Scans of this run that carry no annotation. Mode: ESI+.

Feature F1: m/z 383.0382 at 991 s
305.992, 100
152.056, 79
174.038, 33
287.982, 27
324.011, 16
248.050, 12
288.971, 10
253.007, 8
153.050, 8
151.043, 8
125.050, 7
193.012, 7
154.949, 7
149.968, 6
252.912, 6
329.019, 6
165.050, 5
363.936, 5
235.031, 5
258.938, 5
230.945, 5
338.187, 5
250.096, 5
268.969, 5
343.992, 5
350.232, 5
273.090, 5
288.047, 5
255.041, 5
227.107, 4
381.123, 4

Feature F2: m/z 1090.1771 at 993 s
364.065, 100
152.056, 44
727.125, 25
728.118, 13
365.062, 11
765.100, 5
153.054, 4
945.962, 3
254.084, 3
366.056, 3
621.124, 3
553.064, 3
728.188, 3
305.107, 3
364.332, 3
269.093, 2
293.843, 2
802.027, 2
729.125, 2
877.064, 2
594.293, 2
655.912, 2
829.158, 2

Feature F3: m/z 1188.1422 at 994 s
364.063, 100
727.120, 59
152.057, 28
728.132, 22
749.116, 9
174.041, 7
365.072, 6
765.061, 5
366.063, 5
363.952, 5
647.908, 5
167.045, 4
729.140, 4
1090.208, 4
792.006, 4
466.015, 3
364.117, 3
670.116, 3
813.482, 3
700.994, 3
1182.006, 3
243.126, 3
152.031, 3
397.150, 3
726.182, 3

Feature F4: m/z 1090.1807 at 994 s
364.064, 100
152.057, 40
727.122, 30
365.070, 16
728.131, 8
386.047, 5
729.108, 5
366.081, 4
153.063, 4
188.085, 4
634.084, 4
114.048, 4
438.721, 3
336.036, 3
366.134, 3
765.055, 3
673.020, 3
766.102, 3
795.283, 3
742.941, 3
324.062, 3
1088.135, 3
513.192, 3
662.002, 3
758.974, 3
314.116, 3
709.933, 3
145.049, 3
398.128, 3
222.745, 3
575.231, 3
422.079, 3
622.028, 3

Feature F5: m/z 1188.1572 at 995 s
364.064, 100
727.123, 81
152.057, 39
728.137, 18
386.051, 17
365.068, 17
729.151, 7
110.038, 7
999.042, 6
153.060, 5
561.154, 5
928.981, 5
135.039, 5
979.964, 5
793.042, 5
309.090, 4
387.185, 4
903.983, 4
1092.205, 4
805.265, 4
573.186, 4
466.085, 4
975.232, 4
916.982, 4
951.085, 4
823.298, 4
840.984, 4
981.290, 4
316.975, 4
1016.559, 4
487.137, 4
938.611, 4
1165.087, 4
366.081, 4
560.176, 4
337.154, 4

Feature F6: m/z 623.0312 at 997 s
623.031, 100
540.006, 86
477.990, 30
558.015, 29
393.970, 22
475.993, 19
455.988, 17
413.974, 15
415.972, 12
541.008, 11
331.954, 10
351.960, 8
289.941, 6
457.981, 5
269.936, 5
291.937, 4
287.948, 4
353.953, 4
395.969, 4
373.965, 4
478.990, 4

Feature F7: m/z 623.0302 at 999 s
623.031, 100
540.006, 90
477.991, 36
558.016, 30
393.971, 22
475.994, 19
455.986, 18
415.971, 14
331.953, 13
413.976, 12
541.008, 12
351.960, 9
289.943, 6
287.947, 6
457.984, 5
353.953, 5
290.927, 5
478.988, 5
329.960, 4
559.020, 4
333.948, 4
269.937, 4
395.965, 4

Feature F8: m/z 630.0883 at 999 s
112.052, 100
152.055, 37
306.051, 17
254.100, 14
136.065, 10
174.036, 10
226.080, 8
164.919, 8
279.075, 7
511.224, 7
185.042, 7
438.221, 7
213.011, 7
178.060, 6
402.912, 6
162.065, 6
541.865, 6
365.073, 6
541.117, 6
240.984, 6
458.974, 6
533.144, 6
208.084, 6
318.090, 6
434.994, 6
507.577, 6
346.095, 6
227.081, 6
339.108, 6
113.045, 6
393.073, 6
235.089, 5
134.918, 5
532.107, 5
329.189, 5
353.064, 5

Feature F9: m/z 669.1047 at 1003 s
622.023, 100
112.052, 56
152.058, 34
347.028, 17
324.061, 9
136.058, 9
500.005, 7
623.020, 7
539.994, 6
483.694, 6
128.065, 5
455.165, 5
478.003, 5
259.122, 5
288.050, 5
418.129, 5
592.874, 5
518.066, 4
294.928, 4
319.173, 4
120.004, 4
234.996, 4
526.126, 4
244.127, 4
545.212, 4
254.114, 4
280.085, 4
113.051, 4
452.202, 4
571.158, 4
325.039, 4
122.034, 4
229.953, 4
173.131, 4
324.867, 4
213.014, 4

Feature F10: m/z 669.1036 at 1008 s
347.024, 100
622.031, 91
112.051, 26
152.057, 22
97.030, 11
623.033, 10
325.043, 10
213.023, 8
253.004, 8
540.004, 7
306.044, 7
296.099, 6
234.991, 5
206.029, 5
105.071, 5
348.035, 5
330.932, 5
360.097, 5
611.556, 5
348.075, 5
136.058, 4
348.909, 4
331.963, 4
404.954, 4
404.040, 4
517.742, 4
267.023, 4
325.081, 4
142.948, 4
227.065, 4
224.063, 4
558.001, 4
150.084, 3
201.092, 3
226.088, 3
224.115, 3

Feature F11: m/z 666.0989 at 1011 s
622.027, 100
325.043, 40
97.027, 31
112.048, 23
213.023, 15
623.034, 14
478.002, 13
324.060, 13
287.955, 11
152.057, 10
463.804, 10
213.000, 9
353.112, 9
137.068, 8
227.066, 8
364.156, 8
152.988, 7
550.133, 7
371.976, 7
126.053, 7
510.045, 7
440.136, 7
225.077, 7
319.027, 7
402.059, 7
213.064, 6
338.896, 6
338.059, 6
482.982, 6
558.037, 6
280.141, 6
330.933, 6
370.960, 6
386.160, 6
623.168, 6
436.921, 6

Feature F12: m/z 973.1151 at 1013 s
325.043, 100
213.013, 19
97.029, 18
347.029, 14
326.042, 12
649.074, 8
348.030, 6
730.981, 6
703.004, 6
327.047, 6
434.851, 6
702.910, 6
719.311, 6
364.083, 6
326.113, 6
640.929, 5
209.051, 5
533.972, 5
586.964, 5
491.993, 5
431.098, 5
107.960, 5
694.973, 5
214.024, 5
650.089, 4
136.060, 4
195.002, 4
286.145, 4
775.297, 4
325.002, 4
451.006, 4
653.055, 4
152.058, 4
715.012, 4

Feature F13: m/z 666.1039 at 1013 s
622.029, 100
97.029, 34
325.048, 30
112.048, 20
227.069, 17
623.039, 14
540.005, 10
420.068, 7
477.992, 7
194.999, 7
152.056, 6
163.075, 6
115.040, 6
474.033, 6
423.031, 6
378.134, 5
163.037, 5
225.132, 5
569.854, 5
236.826, 5
179.074, 5
312.128, 5
210.044, 5
348.042, 5
453.173, 5
460.978, 5
194.977, 5
208.041, 5
624.031, 5
343.996, 4
444.158, 4
578.830, 4
178.068, 4
327.056, 4
213.018, 4
272.164, 4

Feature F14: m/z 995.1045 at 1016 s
347.026, 100
671.059, 19
348.035, 12
113.051, 8
772.982, 7
112.053, 6
850.522, 6
713.408, 6
669.109, 6
349.038, 6
438.186, 6
348.079, 6
474.039, 5
542.999, 5
347.221, 5
354.902, 5
723.974, 5
349.013, 5
378.977, 5
520.033, 5
333.090, 5
893.962, 5
386.036, 4
570.368, 4
880.911, 4
298.065, 4
156.046, 4
726.989, 4

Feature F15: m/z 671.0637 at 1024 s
347.026, 100
152.057, 76
623.035, 17
622.034, 17
348.031, 15
112.052, 15
624.023, 13
153.056, 11
348.071, 10
349.036, 9
541.009, 8
381.920, 8
235.012, 8
307.026, 8
365.007, 7
212.913, 7
120.966, 7
249.050, 7
485.905, 7
113.076, 7
137.059, 7
540.012, 7
475.004, 6
402.070, 6
97.028, 6
480.946, 6
325.040, 6
306.050, 6
314.111, 6
324.043, 6
113.032, 6
310.956, 5
206.043, 5
338.158, 5
332.007, 5

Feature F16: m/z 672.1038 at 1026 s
152.056, 100
347.022, 87
348.031, 19
306.046, 16
399.015, 12
235.007, 12
136.072, 9
381.011, 8
147.120, 8
371.072, 8
324.052, 8
286.916, 8
456.224, 7
393.107, 7
409.419, 6
403.010, 6
211.073, 6
371.853, 6
270.157, 6
362.987, 5
112.046, 5
653.191, 5
349.033, 5
572.552, 5
656.633, 5
130.052, 5
120.967, 5
153.044, 5

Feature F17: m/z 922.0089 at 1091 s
922.018, 100
789.989, 8
592.899, 6
621.996, 5
497.843, 5
136.065, 4
169.099, 4
428.020, 4
820.754, 4
521.492, 4
630.995, 4
457.938, 4
728.824, 4

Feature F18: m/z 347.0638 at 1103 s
152.058, 100
136.061, 47
153.057, 11
120.082, 9
176.992, 6
130.052, 5
324.728, 5
254.141, 4
251.093, 4
212.092, 4
110.096, 4
97.025, 4
289.065, 4
246.089, 4
239.115, 4
299.123, 4
247.050, 4
112.051, 4
138.068, 3
294.187, 3
149.001, 3
198.069, 3
202.102, 3
284.071, 3
137.052, 3
165.024, 3
203.025, 3
345.193, 3
135.024, 3
232.085, 3
169.084, 3
221.051, 3
237.115, 3
314.057, 3
184.099, 3
251.131, 3

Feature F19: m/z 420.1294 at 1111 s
152.058, 100
135.030, 15
233.130, 13
213.017, 13
98.987, 11
376.153, 10
213.120, 9
97.025, 9
140.030, 9
116.067, 9
158.060, 9
147.066, 8
195.007, 8
314.149, 8
184.097, 8
225.074, 8
229.156, 7
203.005, 7
216.088, 7
259.187, 7
323.192, 7
126.051, 7
229.098, 7
223.093, 6
378.087, 6
315.085, 6
183.109, 6
114.046, 6
209.153, 6
102.049, 6
151.104, 6
235.103, 6
307.047, 6
176.990, 6
322.053, 6
368.097, 6

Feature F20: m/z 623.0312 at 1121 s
623.032, 100
540.006, 90
477.989, 35
558.018, 30
475.995, 20
455.988, 19
393.969, 18
415.972, 14
413.976, 14
541.006, 11
331.955, 10
351.959, 9
289.943, 8
457.984, 6
478.989, 5
395.965, 4
290.930, 4
269.939, 4
559.016, 4
352.945, 4
333.950, 4
353.957, 4

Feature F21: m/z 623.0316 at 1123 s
623.032, 100
540.005, 94
477.989, 40
558.016, 30
393.971, 21
475.993, 21
455.986, 20
415.973, 16
413.978, 14
331.953, 12
541.007, 11
351.960, 9
289.941, 6
287.947, 6
373.963, 6
457.984, 5
353.958, 5
478.987, 5
291.942, 4
247.930, 4
395.971, 4
559.020, 4

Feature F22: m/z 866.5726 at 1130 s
563.502, 100
564.505, 26
188.093, 17
152.061, 9
565.517, 9
229.166, 8
135.088, 6
233.227, 6
608.052, 5
267.128, 5
327.137, 5
305.079, 5
830.554, 5
207.108, 5
621.254, 5
728.332, 4
135.115, 4
269.130, 4
323.898, 4
564.260, 4
239.235, 4
287.071, 4
639.295, 4
738.213, 4
783.545, 4
187.106, 4
476.197, 4
670.295, 4
265.241, 4
301.071, 4
326.135, 4
244.112, 4
768.196, 4
782.549, 4
317.058, 4
477.094, 4

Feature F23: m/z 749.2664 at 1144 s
749.262, 100
184.073, 17
293.133, 11
437.187, 9
314.109, 8
95.089, 8
660.259, 7
120.078, 7
125.022, 7
606.561, 7
164.919, 7
245.087, 7
163.074, 7
565.231, 7
605.532, 6
235.113, 6
603.538, 6
192.097, 6
659.264, 6
539.322, 6
136.061, 5
174.038, 5
337.155, 5
522.113, 5
341.290, 5
102.055, 5
111.048, 5
150.037, 5
254.098, 5
257.006, 5
593.487, 5
657.264, 5
105.066, 5
203.093, 5
491.262, 5
194.103, 5

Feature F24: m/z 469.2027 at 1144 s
469.202, 100
401.224, 12
286.088, 9
105.072, 8
241.142, 8
299.237, 8
98.983, 7
200.167, 7
313.272, 7
233.039, 7
323.088, 6
176.083, 6
237.059, 6
167.075, 6
142.050, 6
282.993, 6
136.083, 6
125.061, 6
263.135, 6
433.020, 6
205.108, 6
181.082, 6
404.107, 6
179.106, 5
160.118, 5
211.126, 5
283.088, 5
251.047, 5
254.090, 5
232.093, 5
132.100, 5
190.073, 5
220.133, 5
286.152, 5
177.060, 5
111.062, 5

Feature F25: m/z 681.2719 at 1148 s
681.272, 100
591.282, 15
635.267, 8
351.215, 6
437.205, 5
592.286, 5
335.225, 4
545.261, 4
349.182, 4
636.269, 4
304.102, 4
351.244, 4
234.126, 4
511.150, 3
173.098, 3
263.162, 3
338.235, 3
319.104, 3
112.047, 3
213.088, 3
361.018, 3
465.242, 3
563.328, 3
589.257, 3
443.325, 3
209.118, 3
346.974, 3
638.273, 3
353.230, 3
245.092, 3
439.211, 3
366.131, 3
179.173, 3
229.202, 3
346.245, 3
351.162, 3

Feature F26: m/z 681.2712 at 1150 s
681.275, 100
591.280, 18
679.461, 16
636.275, 10
335.211, 10
326.216, 8
678.251, 8
103.123, 8
141.073, 8
207.128, 7
551.171, 7
161.096, 7
311.144, 7
319.178, 7
152.047, 7
321.235, 7
446.922, 7
263.100, 7
333.169, 6
229.102, 6
589.271, 6
142.923, 6
243.159, 6
350.003, 6
451.125, 6
537.465, 6
223.078, 6
289.169, 6
351.213, 6
487.267, 6
562.191, 6
315.134, 6
207.095, 6
236.136, 6
626.103, 6
179.105, 6

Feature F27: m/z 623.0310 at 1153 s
623.031, 100
540.007, 88
477.989, 33
558.016, 31
475.994, 23
455.987, 20
393.971, 20
413.976, 14
541.007, 13
415.971, 12
331.954, 11
351.961, 8
289.942, 7
373.963, 6
457.984, 6
287.949, 6
291.939, 5
329.960, 5
274.931, 4
478.986, 4
269.939, 4
559.022, 4
333.951, 4
309.954, 4
353.954, 4
290.926, 4
395.967, 4

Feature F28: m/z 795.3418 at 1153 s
795.341, 100
705.350, 6
287.150, 5
565.268, 4
749.352, 4
659.329, 4
792.433, 4
265.193, 4
178.163, 3
757.557, 3
324.145, 3
237.112, 3
460.204, 3
703.331, 3
221.113, 3
401.229, 3
493.422, 3
389.202, 3
448.105, 3
327.183, 3
766.510, 3
618.105, 3
470.215, 3
435.110, 3
401.206, 3
135.102, 3
327.114, 3
207.153, 3
193.133, 2
336.152, 2
483.281, 2
278.056, 2
399.228, 2
406.118, 2
115.072, 2
271.138, 2

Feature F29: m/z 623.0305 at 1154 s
623.033, 100
540.006, 91
477.988, 36
558.017, 32
475.993, 25
393.970, 22
455.991, 15
413.976, 14
415.972, 11
541.009, 10
331.954, 10
351.960, 8
289.944, 6
457.990, 6
478.988, 6
309.948, 5
395.964, 5
329.957, 5
373.963, 5
353.955, 4
290.931, 4
287.948, 4
269.939, 4
291.938, 4
349.967, 4
352.945, 4
559.026, 4

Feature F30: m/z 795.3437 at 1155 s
795.336, 100
173.083, 10
749.330, 9
253.113, 8
470.118, 8
287.153, 8
546.104, 8
223.053, 7
554.193, 7
111.078, 7
235.158, 7
749.377, 6
234.051, 6
165.095, 6
177.109, 6
689.278, 6
275.069, 6
142.935, 6
265.117, 6
339.084, 6
357.150, 6
419.106, 6
373.344, 6
241.139, 6
442.106, 6
480.176, 6
511.202, 6
394.100, 5
413.308, 5
680.991, 5
401.211, 5
125.052, 5
793.828, 5
189.113, 5
329.336, 5
351.089, 5

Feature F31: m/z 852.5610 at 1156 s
549.487, 100
550.490, 28
547.479, 20
220.030, 12
551.494, 11
544.218, 7
174.103, 7
188.092, 7
850.531, 6
852.559, 6
219.105, 6
189.098, 5
131.036, 5
548.471, 5
149.129, 5
431.187, 4
136.933, 4
123.119, 4
834.555, 4
177.164, 4
304.084, 4
115.074, 4
185.131, 4
768.525, 4
571.174, 4
217.155, 4
239.233, 4
795.300, 4
317.079, 3
345.213, 3
492.245, 3
805.977, 3
246.010, 3
513.186, 3
579.319, 3
434.206, 3

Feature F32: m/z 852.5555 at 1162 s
549.487, 100
550.490, 44
220.038, 17
547.475, 17
548.478, 16
551.498, 14
304.081, 11
219.208, 5
206.101, 5
223.061, 5
259.170, 4
409.210, 4
370.154, 4
721.497, 4
769.509, 4
552.498, 4
559.389, 4
201.121, 4
547.188, 4
488.787, 4
644.018, 4
237.229, 4
766.476, 4
252.716, 4
253.159, 4
349.203, 4
118.091, 4
422.102, 4
260.145, 4
268.053, 4
554.776, 4
771.391, 4
347.162, 3
167.029, 3
325.267, 3
351.176, 3

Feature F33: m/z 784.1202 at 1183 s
784.126, 100
554.006, 13
286.154, 11
111.127, 9
555.019, 8
215.144, 7
153.112, 7
119.089, 7
365.348, 7
229.108, 7
169.082, 6
237.218, 6
520.655, 6
460.095, 6
159.105, 6
247.106, 5
311.215, 5
556.472, 5
339.290, 5
426.336, 5
310.306, 5
353.052, 5
172.108, 5
224.870, 5
247.203, 5
313.124, 5
377.149, 5
387.068, 5
503.307, 5
698.323, 5
781.561, 5
221.064, 5
233.180, 5
297.133, 5
499.189, 5
134.987, 5

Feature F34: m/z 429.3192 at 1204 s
429.316, 100
427.301, 20
226.950, 7
164.921, 6
158.967, 6
137.068, 4
121.105, 4
209.073, 4
383.222, 4
382.268, 4
387.117, 4
178.977, 4
184.880, 4
237.182, 4
176.064, 4
313.108, 4
131.011, 4
202.086, 4
133.106, 4
107.084, 4
214.989, 3
164.999, 3
134.998, 3
231.036, 3
215.131, 3
352.223, 3
145.020, 3
327.082, 3
162.049, 3
195.095, 3
372.163, 3
173.011, 3
168.118, 3
175.032, 3
345.100, 3
371.171, 3

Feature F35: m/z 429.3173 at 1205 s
429.318, 100
427.309, 14
175.039, 10
387.188, 5
132.990, 5
229.035, 5
226.952, 4
207.918, 4
139.071, 4
381.292, 4
161.016, 4
126.087, 4
201.082, 4
112.112, 4
249.113, 4
291.116, 4
244.975, 4
386.171, 4
158.058, 3
164.995, 3
281.114, 3
361.005, 3
247.124, 3
299.161, 3
137.075, 3
245.114, 3
196.113, 3
326.931, 3
207.072, 3
291.036, 3
363.184, 3
386.091, 3
221.167, 3
285.092, 3
241.110, 3

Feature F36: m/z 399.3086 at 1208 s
399.306, 100
336.226, 19
291.169, 14
156.139, 10
206.120, 9
132.986, 9
313.201, 8
335.112, 8
152.090, 8
103.124, 8
337.251, 7
336.322, 7
218.915, 6
234.981, 6
330.162, 6
171.075, 6
363.073, 6
309.957, 6
303.228, 6
103.010, 5
179.089, 5
251.140, 5
165.055, 5
232.966, 5

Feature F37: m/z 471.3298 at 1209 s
471.327, 100
469.259, 9
469.210, 7
115.049, 7
469.320, 7
343.235, 7
164.993, 7
214.992, 6
164.917, 6
132.079, 6
219.064, 5
130.078, 5
234.094, 5
123.120, 5
270.025, 4
268.963, 4
346.242, 4
206.888, 4
148.002, 4
363.086, 4
186.974, 4
200.956, 4
275.081, 4
243.113, 4
426.279, 4
372.164, 4
203.087, 4
231.055, 4

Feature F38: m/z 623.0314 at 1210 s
623.033, 100
540.008, 84
477.989, 41
226.951, 29
558.013, 28
216.925, 22
393.967, 21
331.955, 21
475.995, 18
269.937, 15
455.993, 15
413.974, 12
352.901, 11
619.433, 10
158.967, 9
541.007, 8
218.917, 7
351.965, 7
559.036, 7
620.453, 7
227.954, 6
415.977, 6
247.936, 6
414.967, 6
191.957, 6
476.990, 6
287.946, 5
168.001, 5
311.943, 5
289.950, 5
285.953, 5
520.000, 5
282.982, 4
395.979, 4
385.081, 4
353.954, 4

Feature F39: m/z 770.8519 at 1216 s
226.951, 100
362.928, 24
158.965, 19
430.914, 13
294.941, 5
498.905, 3

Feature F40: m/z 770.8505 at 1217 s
226.952, 100
362.926, 23
158.965, 15
430.915, 13
294.939, 7
228.957, 3
227.951, 3
363.930, 2
216.921, 2

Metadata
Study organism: Colostethus panamansis
Mass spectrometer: maXis
Study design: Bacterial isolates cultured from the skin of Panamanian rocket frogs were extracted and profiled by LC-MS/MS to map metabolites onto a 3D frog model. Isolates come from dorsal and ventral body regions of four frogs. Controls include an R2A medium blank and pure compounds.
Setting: dorsal skin
Extract: ethyl acetate
Medium: R2A broth
Study: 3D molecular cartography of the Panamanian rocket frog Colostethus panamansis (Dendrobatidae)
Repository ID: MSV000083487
